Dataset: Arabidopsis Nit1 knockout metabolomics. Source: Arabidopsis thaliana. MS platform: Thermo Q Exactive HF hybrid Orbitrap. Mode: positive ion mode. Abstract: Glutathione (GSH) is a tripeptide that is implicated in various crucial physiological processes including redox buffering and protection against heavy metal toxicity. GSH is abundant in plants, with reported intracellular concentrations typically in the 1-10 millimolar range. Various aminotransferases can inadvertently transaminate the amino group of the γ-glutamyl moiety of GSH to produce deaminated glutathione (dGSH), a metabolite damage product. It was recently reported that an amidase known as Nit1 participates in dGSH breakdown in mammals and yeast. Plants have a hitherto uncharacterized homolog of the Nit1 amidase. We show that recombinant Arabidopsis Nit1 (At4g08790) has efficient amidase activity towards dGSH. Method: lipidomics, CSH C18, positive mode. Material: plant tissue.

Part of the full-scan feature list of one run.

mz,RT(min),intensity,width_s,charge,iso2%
819.5719,4.29,2.6e6,6,-,-
153.3717,4.29,2.3e6,3,-,-
630.5091,4.29,2.0e6,2,-,-
153.6188,4.29,1.2e6,3,-,-
153.6224,4.29,8.2e5,3,-,-
489.3573,4.29,6.8e5,3,-,-
757.5244,4.30,3.7e6,2,1,-
792.9681,4.30,2.2e6,3,-,-
862.6419,4.30,1.9e6,4,-,-
497.3108,4.30,1.5e6,2,-,-
261.2215,4.30,1.3e6,2,-,-
198.8897,4.30,5.7e5,3,-,-
215.0881,4.31,9.1e5,9,-,-
417.3157,4.31,2.2e6,2,-,-
143.3694,4.32,1.8e6,3,-,-
143.3729,4.32,1.1e6,3,-,-
143.6234,4.32,4.6e5,2,-,-
311.2589,4.32,4.4e5,2,-,-
425.8019,4.33,3.9e6,4,2,-
190.6287,4.33,1.6e6,3,-,-
236.0742,4.33,1.1e6,2,-,-
190.6340,4.33,1.0e6,3,-,-
131.1624,4.33,9.0e5,2,-,-
846.5847,4.33,8.3e5,2,-,-
190.8848,4.33,5.7e5,2,-,-
214.0778,4.33,1.2e6,15,-,-
190.8797,4.33,6.8e5,3,-,-
767.4848,4.34,2.1e6,3,-,-
821.5978,4.35,4.4e6,6,-,-
790.5626,4.35,3.6e6,2,1,-
556.4579,4.35,1.5e6,4,1,-
918.6145,4.35,1.3e6,3,1,-
213.1363,4.35,7.7e5,3,-,-
789.5378,4.35,6.4e5,1,-,-
416.3890,4.35,2.0e6,3,1,-
447.3475,4.35,1.2e6,3,-,-
143.8732,4.35,9.7e5,3,-,-
857.5166,4.35,8.9e5,3,1,-
958.6375,4.35,7.9e5,2,-,-
818.5895,4.35,7.3e5,2,-,-
569.4356,4.35,7.1e5,2,1,-
143.8767,4.35,7.0e5,2,-,-
800.5447,4.35,5.7e5,2,-,-
579.2936,4.36,4.9e5,3,-,-
304.2143,4.37,7.6e5,4,-,-
192.1352,4.37,5.3e5,3,-,-
752.5227,4.37,4.5e6,3,1,-
184.6288,4.37,3.4e6,2,-,-
184.8743,4.37,2.3e6,2,-,-
774.5653,4.37,1.7e6,2,1,-
184.8796,4.37,1.6e6,2,-,-
862.5723,4.37,7.4e5,2,-,-
245.6574,4.37,5.6e5,2,-,-
763.6448,4.37,5.4e5,2,-,-
716.5684,4.38,4.4e6,3,1,13
597.4883,4.38,2.1e6,2,1,24
185.1252,4.38,5.0e5,2,-,-
760.4874,4.39,2.1e6,2,-,-
944.6311,4.39,1.5e6,2,1,-
341.3055,4.39,1.3e6,3,1,-
549.4883,4.39,1.1e6,2,1,-
925.5328,4.39,9.3e5,6,1,45
702.5516,4.39,5.7e5,2,1,-
1011.6810,4.39,4.5e5,2,-,-
214.0994,4.39,8.1e5,5,-,-
219.0478,4.39,6.3e5,6,-,-
242.1209,4.39,5.4e5,13,-,-
427.3788,4.39,5.0e5,2,-,-
411.7863,4.40,2.4e6,4,2,-
182.6315,4.40,5.8e5,4,-,-
141.0006,4.41,3.7e6,22,1,-
930.6164,4.41,1.3e6,3,1,24
159.0305,4.41,6.6e5,11,-,-
160.0230,4.41,4.5e5,8,-,-
935.5718,4.41,2.0e6,3,1,20
214.1021,4.41,1.1e6,9,-,-
949.5870,4.41,8.9e5,3,1,-
216.0952,4.41,8.6e5,12,-,-
217.0889,4.41,8.5e5,10,-,-
228.1053,4.41,4.5e5,10,-,-
233.1124,4.41,4.4e5,6,-,-
785.5186,4.42,2.1e6,3,1,12
771.5034,4.42,9.5e5,8,1,-
281.1653,4.42,5.5e5,11,-,-
324.2173,4.43,3.0e6,7,1,-
905.5799,4.43,1.8e6,3,1,-
601.5198,4.43,1.6e6,5,1,11
878.5767,4.43,1.5e6,4,1,16
911.5721,4.43,1.5e6,2,1,16
206.0896,4.43,7.3e5,11,-,-
716.2308,4.43,6.7e5,2,-,-
861.5502,4.43,6.6e5,4,-,-
717.2311,4.43,5.3e5,2,1,-
961.5873,4.43,4.8e5,3,1,-
782.4973,4.43,2.1e6,3,1,11
236.1679,4.43,1.7e6,13,1,-
769.4889,4.43,6.6e5,3,1,-
759.5032,4.43,5.8e5,6,-,-
191.0706,4.43,4.5e5,2,-,-
693.4475,4.44,6.0e5,4,1,-
258.0980,4.44,4.7e5,9,-,-
199.1888,4.45,1.8e6,15,-,-
722.4740,4.45,5.6e5,3,1,-
247.1669,4.45,4.8e5,12,-,-
205.0862,4.46,4.8e6,15,-,-
770.5803,4.46,1.4e6,2,1,17
301.1412,4.46,1.4e6,5,1,-
563.4680,4.46,1.3e6,3,1,-
719.4638,4.46,6.1e5,3,1,-
350.2546,4.46,6.1e5,10,-,-
159.0112,4.46,5.3e5,10,-,-
690.4986,4.46,4.7e5,5,-,-
762.5543,4.46,2.9e6,3,1,-
156.1133,4.46,8.2e5,10,-,-
436.3425,4.46,8.0e5,6,1,-
767.5079,4.46,7.5e5,3,1,-
697.4816,4.46,4.9e5,5,1,-
923.5995,4.46,4.7e5,3,1,-
714.5081,4.47,4.7e6,6,1,11
750.5308,4.47,1.1e6,3,1,-
671.4660,4.47,5.7e5,5,1,-
209.0811,4.47,5.3e5,5,-,-
478.3900,4.47,5.3e5,8,-,-
187.0578,4.47,5.3e5,10,-,-
867.5288,4.47,4.6e5,2,-,-
531.4085,4.48,1.2e6,3,1,-
561.4881,4.48,1.1e6,3,1,-
300.1449,4.48,9.3e5,11,-,-
188.0550,4.48,4.4e5,10,-,-
395.3315,4.49,9.1e5,3,1,-
872.6025,4.49,4.4e6,2,1,19
726.5077,4.49,4.4e6,3,1,12
714.5519,4.49,1.1e6,3,1,-
599.5042,4.49,7.8e5,9,1,-
200.0740,4.49,7.6e5,10,-,-
788.5464,4.49,7.4e5,3,1,-
630.5102,4.49,7.0e5,3,-,-
612.5357,4.49,4.9e5,3,-,-
585.4517,4.49,4.7e5,2,-,-
786.5043,4.50,2.2e6,4,-,-
906.6169,4.50,1.9e6,3,1,-
698.5009,4.50,1.8e6,3,1,-
970.6483,4.50,1.1e6,3,1,-
881.5228,4.50,1.1e6,3,1,-
903.4915,4.50,5.5e5,3,1,-
516.4263,4.50,5.3e5,2,-,-
816.6509,4.50,5.1e5,4,1,-
191.1381,4.50,5.1e5,3,-,-
424.7940,4.51,2.1e6,3,2,-
191.1326,4.51,7.4e5,3,-,-
143.8732,4.51,6.7e5,3,-,-
626.5374,4.51,5.3e5,3,1,-
447.3478,4.52,5.4e5,3,-,-
397.3469,4.52,3.5e6,3,1,-
591.4988,4.52,1.5e6,3,1,-
444.4202,4.52,1.0e6,3,-,-
734.5804,4.52,9.6e5,3,1,-
409.3833,4.52,5.6e5,2,-,-
784.5563,4.53,4.1e6,3,1,15
878.5770,4.53,4.0e6,3,1,12
861.5508,4.53,1.7e6,3,-,-
787.5061,4.53,1.4e6,3,-,-
812.5809,4.53,1.4e6,3,1,-
701.4952,4.53,1.3e6,3,-,-
909.5005,4.53,8.5e5,2,1,-
806.5775,4.53,6.9e5,3,1,-
429.3731,4.53,6.4e5,4,-,-
445.3682,4.53,6.1e5,3,-,-
406.7941,4.53,5.9e5,3,2,-
434.3636,4.53,5.3e5,2,-,-
417.3367,4.54,1.8e6,3,1,-
796.5957,4.54,3.9e6,2,1,-
366.2643,4.54,9.2e5,11,-,-
774.5636,4.54,8.3e5,3,1,-
403.7705,4.54,7.1e5,2,-,-
806.5329,4.54,6.5e5,3,1,-
337.2739,4.55,3.8e6,4,1,-
563.4679,4.55,2.6e6,3,1,-
718.5391,4.55,2.1e6,2,1,-
925.5309,4.55,6.4e5,2,-,-
385.3467,4.55,5.8e5,2,-,-
571.4720,4.56,3.7e6,3,-,-
309.2425,4.56,3.0e6,3,-,-
192.1369,4.56,2.3e6,3,-,-
192.1424,4.56,1.4e6,3,-,-
192.3880,4.56,1.1e6,3,-,-
810.5725,4.56,9.0e5,2,-,-
307.2273,4.56,7.3e5,1,-,-
192.3932,4.56,6.8e5,2,-,-
756.1753,4.56,2.2e6,2,1,-
756.9483,4.56,1.4e6,3,-,-
124.9999,4.57,1.6e6,3,-,-
757.6220,4.58,4.3e6,2,-,-
311.2585,4.58,1.8e6,2,-,-
336.2620,4.58,2.0e6,3,-,-
304.2112,4.58,1.9e6,5,-,-
314.2773,4.60,1.7e6,2,-,-
782.9872,4.60,1.4e6,3,-,-
787.5824,4.60,1.4e6,3,-,-
233.4047,4.60,1.3e6,3,-,-
233.4111,4.60,7.2e5,3,-,-
783.1808,4.60,6.9e5,3,-,-
782.9518,4.61,5.8e5,4,-,-
573.4881,4.61,4.0e6,4,-,-
233.1536,4.61,2.2e6,3,-,-
233.1605,4.61,1.2e6,4,-,-
313.2738,4.62,4.5e6,4,-,-
782.1719,4.62,1.9e6,4,-,-
786.5295,4.63,3.8e6,4,1,-
804.5534,4.63,3.8e6,3,1,-
937.5864,4.63,2.7e6,3,1,-
750.5636,4.64,1.3e6,3,-,-
826.5956,4.65,3.7e6,3,1,-
570.5102,4.65,3.5e6,3,1,-
413.8015,4.65,2.2e6,3,-,-
963.6038,4.65,2.1e6,3,1,-
339.2899,4.65,1.2e6,3,-,-
589.5192,4.65,7.6e5,4,-,-
806.5321,4.65,2.2e6,3,1,-
153.8720,4.66,8.9e5,2,-,-
198.6469,4.67,4.3e6,3,-,-
198.8917,4.67,3.6e6,3,-,-
777.5535,4.67,3.2e6,2,1,-
198.8976,4.67,2.1e6,3,-,-
891.5639,4.67,9.1e5,4,-,-
815.5066,4.67,8.5e5,3,-,-
632.5266,4.67,8.0e5,2,-,-
153.8754,4.67,5.8e5,2,-,-
137.6205,4.67,5.0e5,2,-,-
821.5888,4.67,2.5e6,3,-,-
137.3694,4.67,1.4e6,3,-,-
184.6289,4.67,9.4e5,2,-,-
137.3726,4.67,8.9e5,3,-,-
808.5442,4.67,8.3e5,3,-,-
864.6570,4.67,8.2e5,2,-,-
186.1353,4.68,1.1e6,3,-,-
186.1404,4.68,6.7e5,3,-,-
743.4849,4.69,1.3e6,4,-,-
179.1386,4.69,7.4e5,3,-,-
350.2549,4.69,7.2e5,2,-,-
214.1008,4.69,7.9e5,4,-,-
601.5201,4.69,7.2e5,2,-,-
131.1625,4.70,1.2e6,10,-,-
919.5589,4.70,9.8e5,5,-,-
681.4736,4.71,1.2e6,3,1,-
874.6417,4.71,6.6e5,2,1,-
228.1053,4.71,5.0e5,5,-,-
852.6117,4.71,4.5e5,3,-,-
790.5603,4.71,4.5e5,3,1,-
736.4912,4.72,1.4e6,3,1,-
769.4999,4.73,1.0e6,4,1,-
920.6309,4.73,7.2e5,3,-,-
573.4876,4.73,3.8e6,2,1,-
178.6287,4.73,3.5e6,2,-,-
178.8743,4.73,2.2e6,2,-,-
178.8794,4.73,1.5e6,2,-,-
864.6195,4.73,1.0e6,2,1,-
202.1429,4.73,8.8e5,2,-,-
191.1327,4.73,7.5e5,2,-,-
143.8733,4.73,7.4e5,2,-,-
801.6114,4.73,6.6e5,2,-,-
944.6476,4.73,6.3e5,1,-,-
202.1486,4.73,5.8e5,3,-,-
179.1253,4.73,5.6e5,3,-,-
143.8767,4.73,4.6e5,3,-,-
191.1379,4.74,4.6e5,2,-,-
185.1275,4.75,4.5e6,4,-,-
185.1328,4.75,3.0e6,4,-,-
599.5032,4.75,2.6e6,4,1,-
185.3782,4.75,2.0e6,4,-,-
706.5390,4.75,2.0e6,3,-,-
185.3835,4.75,1.4e6,3,-,-
643.5293,4.75,6.4e5,4,-,-
232.1199,4.75,1.4e6,16,-,-
755.5424,4.76,1.2e6,3,-,-
185.6292,4.76,4.7e5,3,-,-
569.4361,4.77,3.3e6,3,1,11
707.5427,4.77,8.9e5,2,-,-
854.5757,4.77,2.4e6,4,1,17
392.2882,4.77,1.9e6,16,-,-
989.6187,4.77,1.6e6,3,1,23
578.5215,4.77,1.5e6,5,1,-
860.6027,4.77,8.9e5,2,1,-
798.5651,4.77,4.5e5,4,-,-
641.5147,4.78,1.7e6,3,1,-
837.5510,4.78,1.3e6,5,-,-
194.1543,4.79,1.8e6,20,-,-
300.1449,4.79,1.0e6,12,-,-
461.3633,4.79,1.5e6,2,1,-
478.3900,4.79,7.4e5,6,1,-
242.1209,4.79,5.4e5,12,-,-
258.0980,4.79,5.0e5,11,-,-
762.5048,4.80,4.5e6,4,1,-
903.5644,4.80,3.5e6,3,1,20
324.2173,4.80,3.4e6,10,1,-
923.5160,4.80,3.1e6,2,1,41
909.5389,4.80,2.5e6,2,1,44
760.5946,4.80,2.0e6,3,1,16
799.5339,4.80,1.8e6,3,1,16
236.1679,4.80,1.7e6,11,1,-
838.5563,4.80,1.3e6,3,1,-
937.5884,4.80,1.2e6,3,1,22
395.3677,4.80,9.7e5,3,1,-
436.3426,4.80,9.2e5,9,-,-
887.5704,4.80,8.0e5,3,-,-
836.5555,4.80,6.9e5,3,-,-
892.6078,4.80,6.4e5,3,1,-
778.5624,4.80,5.9e5,2,-,-
209.0812,4.80,5.9e5,5,-,-
841.5234,4.80,4.6e5,2,-,-
770.4910,4.80,4.5e5,2,-,-
712.4927,4.80,4.4e5,5,1,-
963.6135,4.80,4.4e5,4,1,-
773.5186,4.81,1.5e6,3,1,16
797.5192,4.81,7.8e5,3,1,-
695.4639,4.81,6.1e5,6,-,-
603.5008,4.81,5.6e5,4,-,-
673.4819,4.81,5.1e5,3,-,-
787.5338,4.81,4.7e6,3,1,14
366.2645,4.81,1.1e6,12,1,-
880.5930,4.81,9.5e5,3,1,-
824.5804,4.81,6.3e5,3,-,-
188.0550,4.81,4.5e5,10,-,-
350.2547,4.82,6.1e5,11,-,-
700.5737,4.83,4.4e6,3,1,14
905.5077,4.83,3.8e6,3,1,44
722.5556,4.83,2.0e6,3,1,9
301.1411,4.83,1.3e6,8,1,-
724.4902,4.83,9.5e5,3,1,-
918.6253,4.83,5.3e5,3,1,-
754.5372,4.84,2.7e6,5,-,-
864.5888,4.84,2.1e6,3,1,17
883.5383,4.84,1.1e6,3,1,-
159.0112,4.84,5.9e5,14,-,-
749.5180,4.84,1.4e6,3,1,-
183.1354,4.84,1.1e6,6,-,-
183.1406,4.84,6.6e5,6,-,-
183.3862,4.84,4.9e5,6,-,-
817.6543,4.84,4.8e5,5,-,-
187.0619,4.85,7.6e5,11,-,-
465.3921,4.86,5.1e5,3,1,-
171.1493,4.86,5.0e5,12,-,-
792.5546,4.87,1.7e6,3,1,-
908.6317,4.87,1.6e6,3,1,17
131.1626,4.87,1.3e6,11,-,-
913.5874,4.87,1.1e6,4,1,-
156.1133,4.87,8.3e5,11,-,-
192.6391,4.87,7.6e5,3,-,-
443.4103,4.87,7.0e5,3,-,-
429.3734,4.87,6.6e5,6,-,-
192.6447,4.87,5.4e5,3,-,-
944.6464,4.87,4.8e5,3,1,-
766.5384,4.87,4.5e6,2,1,8
613.2665,4.87,3.5e6,3,1,8
891.5642,4.87,2.9e6,4,1,20
200.0740,4.87,6.2e5,11,-,-
838.5977,4.87,4.7e5,3,1,-
233.1124,4.87,4.7e5,11,-,-
946.6475,4.88,4.3e6,4,1,24
951.6020,4.88,3.9e6,3,1,19
219.0479,4.88,6.8e5,12,-,-
416.3654,4.88,6.3e5,3,-,-
869.5436,4.88,6.0e5,3,1,51
425.8018,4.89,2.1e6,4,2,-
604.4950,4.89,1.5e6,4,1,-
159.0305,4.90,8.1e5,10,-,-
160.0230,4.90,5.3e5,10,-,-
554.5150,4.90,3.3e6,3,1,7
885.5483,4.90,9.5e5,3,1,28
791.5297,4.90,4.7e5,2,-,-
786.5737,4.91,2.9e6,3,1,15
863.5658,4.91,2.8e6,3,1,14
919.5593,4.91,9.8e5,11,1,-
784.5492,4.91,8.9e5,3,1,-
765.6188,4.91,8.8e5,3,-,-
816.6512,4.91,7.8e5,3,-,-
901.5486,4.91,6.0e5,3,1,-
187.0577,4.91,5.4e5,9,-,-
788.5377,4.91,4.9e5,2,-,-
800.6559,4.91,4.5e5,6,1,-
771.5154,4.91,4.6e6,3,1,13
794.5923,4.91,2.2e6,3,1,-
747.6083,4.92,1.6e6,7,1,28
214.0778,4.92,1.3e6,15,-,-
206.0896,4.92,7.5e5,12,-,-
392.7785,4.92,5.1e5,4,-,-
813.5500,4.92,4.6e5,2,-,-
808.5941,4.93,3.4e6,3,1,21
404.7783,4.93,2.6e6,3,2,-
808.5492,4.93,1.7e6,5,1,-
572.5257,4.93,7.4e5,2,-,-
191.6365,4.93,4.7e5,3,-,-
728.5243,4.94,2.1e6,3,1,-
466.5352,4.94,1.6e6,3,1,-
903.5635,4.94,1.4e6,3,1,-
740.5215,4.94,7.3e5,2,-,-
775.5341,4.94,6.1e5,2,-,-
144.3772,4.94,6.0e5,3,-,-
563.5036,4.94,1.8e6,3,1,-
752.5464,4.94,1.7e6,3,1,-
